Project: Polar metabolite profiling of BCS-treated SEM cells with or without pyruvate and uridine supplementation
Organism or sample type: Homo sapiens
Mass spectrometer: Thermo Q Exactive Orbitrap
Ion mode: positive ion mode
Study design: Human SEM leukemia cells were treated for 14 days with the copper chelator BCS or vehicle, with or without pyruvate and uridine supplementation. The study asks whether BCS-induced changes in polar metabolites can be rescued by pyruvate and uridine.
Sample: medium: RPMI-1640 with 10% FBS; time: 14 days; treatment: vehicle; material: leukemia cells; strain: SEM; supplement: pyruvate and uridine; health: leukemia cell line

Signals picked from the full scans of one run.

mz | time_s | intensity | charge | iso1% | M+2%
74.096 | 615 | 2.2e6 | - | - | -
278.086 | 615 | 1.0e6 | 1 | 12 | -
245.112 | 615 | 8.7e5 | 1 | 9 | -
144.065 | 615 | 8.4e5 | 1 | 8 | -
293.097 | 615 | 8.2e5 | 1 | 10 | -
319.075 | 615 | 7.3e5 | 1 | 13 | -
204.086 | 617 | 5.6e6 | 1 | 8 | 1
630.065 | 618 | 1.0e6 | 1 | 19 | 7
275.087 | 621 | 1.6e6 | 1 | 10 | -
321.091 | 621 | 9.3e5 | - | - | -
277.102 | 621 | 6.5e5 | - | - | -
277.138 | 627 | 9.4e5 | 1 | 12 | -
165.087 | 630 | 2.9e6 | - | - | -
231.097 | 630 | 1.0e6 | 1 | 11 | -
156.076 | 638 | 8.0e5 | - | - | -
263.123 | 641 | 3.7e6 | 1 | 11 | 1
203.052 | 643 | 3.1e6 | 1 | 7 | -
165.087 | 643 | 1.8e6 | - | - | -
244.078 | 643 | 8.8e5 | 1 | 9 | -
232.042 | 643 | 7.4e5 | 1 | 6 | -
223.074 | 644 | 1.3e6 | - | - | -
231.010 | 661 | 1.8e6 | 1 | 7 | -
210.060 | 663 | 1.0e6 | 1 | 7 | -
226.055 | 663 | 6.9e5 | 1 | 6 | -
212.095 | 666 | 5.2e6 | 1 | 8 | 4
508.001 | 669 | 7.0e6 | 1 | 12 | 3
405.007 | 669 | 2.7e6 | 1 | 10 | 3
584.086 | 669 | 1.6e6 | 1 | 16 | 5
422.034 | 669 | 1.2e6 | 1 | 10 | -
529.970 | 670 | 1.9e6 | 1 | 25 | 16
136.061 | 670 | 1.1e6 | 1 | 5 | -
570.995 | 670 | 9.0e5 | 1 | 27 | 16
291.129 | 673 | 1.4e6 | 1 | 11 | -
305.096 | 689 | 1.9e6 | 1 | 11 | -
327.078 | 689 | 1.4e6 | 1 | 11 | -
148.060 | 690 | 1.9e6 | 1 | 6 | -
277.102 | 690 | 9.5e5 | 1 | 10 | -
162.076 | 699 | 9.0e5 | 1 | 7 | -
180.086 | 701 | 1.1e6 | - | - | -
171.149 | 713 | 8.5e5 | - | - | -
428.081 | 718 | 7.7e5 | 1 | 15 | 5
484.974 | 728 | 2.4e6 | 1 | 10 | 3
502.001 | 728 | 1.7e6 | 1 | 11 | 3
506.943 | 728 | 8.4e5 | 1 | 27 | 18
483.989 | 747 | 1.1e6 | 1 | 11 | 3
133.097 | 756 | 1.5e6 | 1 | 6 | -
116.070 | 756 | 8.2e5 | 1 | 5 | -
137.103 | 823 | 1.9e6 | - | - | -
130.086 | 823 | 8.3e5 | 1 | 6 | -
147.112 | 823 | 7.8e5 | 1 | 7 | -
155.127 | 824 | 3.9e6 | - | - | -
322.075 | 827 | 6.6e6 | 1 | 13 | 2
344.057 | 827 | 4.3e6 | 1 | 13 | 2
360.031 | 827 | 7.3e5 | 1 | 10 | 6
171.149 | 847 | 9.4e5 | - | - | -
118.086 | 849 | 1.8e6 | - | - | -
175.118 | 852 | 3.6e7 | 1 | 7 | -
184.123 | 853 | 8.3e5 | - | - | -
185.127 | 855 | 1.8e7 | - | - | -
118.086 | 861 | 1.7e6 | - | - | -
171.149 | 864 | 8.7e5 | - | - | -
114.091 | 870 | 7.0e5 | - | - | -
171.149 | 900 | 8.9e5 | - | - | -
171.149 | 926 | 9.0e5 | - | - | -
171.149 | 960 | 8.5e5 | - | - | -
171.149 | 984 | 8.3e5 | - | - | -
173.201 | 984 | 6.6e5 | - | - | -
118.086 | 1037 | 1.7e6 | - | - | -
165.087 | 1046 | 1.0e6 | 1 | 5 | -
171.149 | 1048 | 8.4e5 | - | - | -
128.953 | 1054 | 7.9e5 | - | - | -
171.149 | 1069 | 9.2e5 | - | - | -
128.947 | 1080 | 1.0e6 | - | - | -
128.957 | 1081 | 1.5e6 | - | - | -
74.096 | 1081 | 1.2e6 | - | - | -
696.813 | 1081 | 1.1e6 | - | - | -
553.813 | 1081 | 9.5e5 | - | - | -
959.748 | 1081 | 7.1e5 | - | - | -
234.929 | 1081 | 6.6e5 | - | - | -
486.862 | 1083 | 5.4e6 | 1 | 8 | -
128.948 | 1083 | 2.4e6 | - | - | -
906.769 | 1083 | 2.2e6 | 1 | 15 | -
800.804 | 1083 | 1.4e6 | - | - | -
707.804 | 1083 | 1.1e6 | - | - | -
932.698 | 1083 | 9.3e5 | - | - | -
769.802 | 1083 | 8.3e5 | 1 | 17 | -
656.797 | 1083 | 8.0e5 | - | - | -
729.787 | 1083 | 7.5e5 | - | - | -
910.716 | 1083 | 7.5e5 | - | - | -
358.916 | 1083 | 6.6e5 | - | - | -
234.917 | 1084 | 9.5e7 | 1 | 3 | 1
340.880 | 1084 | 4.9e7 | 1 | 4 | 2
318.898 | 1084 | 1.4e7 | 1 | 4 | 2
424.862 | 1084 | 1.1e7 | 1 | 5 | -
402.880 | 1084 | 1.1e7 | - | - | -
530.827 | 1084 | 6.7e6 | 1 | 6 | 3
636.787 | 1084 | 5.9e6 | 1 | 8 | 4
614.804 | 1084 | 5.3e6 | 1 | 8 | 4
570.843 | 1084 | 4.8e6 | 1 | 10 | 4
464.880 | 1084 | 4.6e6 | - | - | -
654.824 | 1084 | 4.2e6 | 1 | 11 | 7
698.785 | 1084 | 4.2e6 | 1 | 10 | 6
720.768 | 1084 | 3.3e6 | 1 | 11 | 4
764.729 | 1084 | 2.8e6 | - | - | -
548.864 | 1084 | 2.7e6 | 1 | 7 | 6
632.841 | 1084 | 2.7e6 | 1 | 10 | 5
526.882 | 1084 | 2.6e6 | 1 | 9 | 5
354.893 | 1084 | 2.6e6 | - | - | -
738.806 | 1084 | 2.5e6 | 1 | 11 | -
804.752 | 1084 | 2.4e6 | - | - | -
822.787 | 1084 | 2.2e6 | 1 | 11 | -
742.751 | 1084 | 1.8e6 | 1 | 13 | -
760.783 | 1084 | 1.8e6 | 1 | 16 | -
826.733 | 1084 | 1.6e6 | 1 | 13 | -
990.751 | 1084 | 1.4e6 | - | - | -
884.786 | 1084 | 1.1e6 | - | - | -
780.794 | 1084 | 1.0e6 | - | - | -
791.785 | 1084 | 1.0e6 | - | - | -
968.767 | 1084 | 1.0e6 | - | - | -
678.760 | 1084 | 9.4e5 | - | - | -
687.793 | 1084 | 8.3e5 | - | - | -
875.767 | 1084 | 8.0e5 | 1 | 25 | -
667.789 | 1084 | 8.0e5 | 1 | 17 | -
727.814 | 1084 | 7.4e5 | - | - | -
917.761 | 1084 | 7.3e5 | - | - | -
811.796 | 1084 | 7.1e5 | - | - | -
855.756 | 1084 | 6.9e5 | - | - | -
610.859 | 1084 | 6.9e5 | - | - | -
128.953 | 1086 | 2.7e8 | 1 | 1 | 1
274.909 | 1086 | 8.8e7 | 1 | 2 | 2
380.872 | 1086 | 3.5e7 | 1 | 4 | 2
168.945 | 1086 | 3.3e7 | - | - | -
446.844 | 1086 | 2.6e7 | 1 | 5 | 3
486.837 | 1086 | 1.6e7 | 1 | 6 | 3
552.810 | 1086 | 1.5e7 | - | - | -
508.844 | 1086 | 6.8e6 | 1 | 7 | 3
658.770 | 1086 | 6.7e6 | 1 | 7 | 4
314.901 | 1086 | 6.0e6 | 1 | 2 | -
592.800 | 1086 | 5.8e6 | 1 | 7 | 12
592.826 | 1086 | 5.8e6 | 1 | 7 | 4
420.865 | 1086 | 3.6e6 | 1 | 4 | 4
252.927 | 1086 | 3.0e6 | - | - | -
358.890 | 1086 | 1.5e6 | - | - | -
844.764 | 1086 | 1.4e6 | - | - | -
605.789 | 1086 | 1.4e6 | - | - | -
950.729 | 1086 | 1.2e6 | 1 | 12 | -
634.814 | 1086 | 9.6e5 | - | - | -
711.749 | 1086 | 9.3e5 | - | - | -
581.835 | 1086 | 9.2e5 | - | - | -
685.821 | 1086 | 8.6e5 | - | - | -
731.746 | 1086 | 7.7e5 | - | - | -
645.806 | 1086 | 7.7e5 | - | - | -
208.938 | 1087 | 8.3e6 | - | - | -
782.767 | 1087 | 2.3e6 | 1 | 14 | 7
928.752 | 1087 | 1.8e6 | 1 | 21 | -
718.795 | 1087 | 1.1e6 | 1 | 13 | -
541.818 | 1087 | 1.1e6 | - | - | -
625.782 | 1087 | 9.1e5 | - | - | -
749.792 | 1087 | 8.7e5 | - | - | -
848.710 | 1087 | 8.6e5 | - | - | -
612.832 | 1087 | 8.5e5 | - | - | -
886.757 | 1087 | 7.1e5 | - | - | -
296.916 | 1088 | 6.3e6 | - | - | -
676.802 | 1088 | 4.4e6 | - | - | -
716.823 | 1088 | 2.1e6 | 1 | 12 | -
128.949 | 1088 | 1.8e6 | - | - | -
212.935 | 1088 | 1.8e6 | - | - | -
954.675 | 1088 | 1.4e6 | 1 | 14 | -
665.816 | 1088 | 1.3e6 | - | - | -
833.779 | 1088 | 9.6e5 | 1 | 24 | -
623.823 | 1088 | 9.1e5 | - | - | -
864.775 | 1088 | 8.7e5 | - | - | -
802.777 | 1088 | 8.6e5 | - | - | -
603.817 | 1088 | 8.1e5 | - | - | -
813.768 | 1088 | 8.0e5 | - | - | -
561.825 | 1088 | 7.9e5 | - | - | -
870.693 | 1088 | 7.6e5 | - | - | -
499.826 | 1088 | 7.5e5 | - | - | -
771.775 | 1088 | 7.4e5 | 1 | 16 | -
234.907 | 1088 | 6.8e5 | - | - | -
698.758 | 1090 | 2.2e6 | - | - | -
130.957 | 1091 | 1.8e6 | - | - | -
643.833 | 1091 | 7.5e5 | - | - | -
128.949 | 1097 | 1.1e6 | - | - | -
290.883 | 1108 | 2.8e6 | 1 | 2 | 7
356.854 | 1108 | 1.4e6 | 1 | 3 | 6
396.846 | 1108 | 1.0e6 | - | - | -
114.091 | 1108 | 6.9e5 | - | - | -
250.891 | 1109 | 3.7e6 | 1 | 2 | 7
184.919 | 1111 | 2.0e6 | - | - | -
74.096 | 1111 | 1.1e6 | - | - | -
144.927 | 1112 | 1.7e7 | 1 | 1 | 6
160.901 | 1112 | 6.1e6 | - | - | -
266.865 | 1114 | 1.9e6 | 1 | 2 | 13
78.955 | 1114 | 1.9e6 | - | - | -
306.857 | 1114 | 1.1e6 | - | - | -
200.893 | 1115 | 1.1e6 | - | - | -
160.901 | 1118 | 1.1e7 | 1 | 1 | 14
282.838 | 1118 | 1.3e6 | 1 | 3 | 20
94.929 | 1120 | 3.2e6 | - | - | -
298.812 | 1121 | 9.2e5 | - | - | -
176.875 | 1123 | 7.1e6 | 1 | 1 | 23
128.953 | 1132 | 4.0e6 | - | - | -
118.086 | 1143 | 1.6e6 | - | - | -
146.165 | 1143 | 1.6e6 | - | - | -
128.953 | 1157 | 3.5e6 | 1 | 1 | -
234.917 | 1162 | 6.6e5 | - | - | -
171.149 | 1193 | 8.0e5 | - | - | -
128.953 | 1195 | 2.7e6 | - | - | -
234.917 | 1195 | 6.6e5 | - | - | -
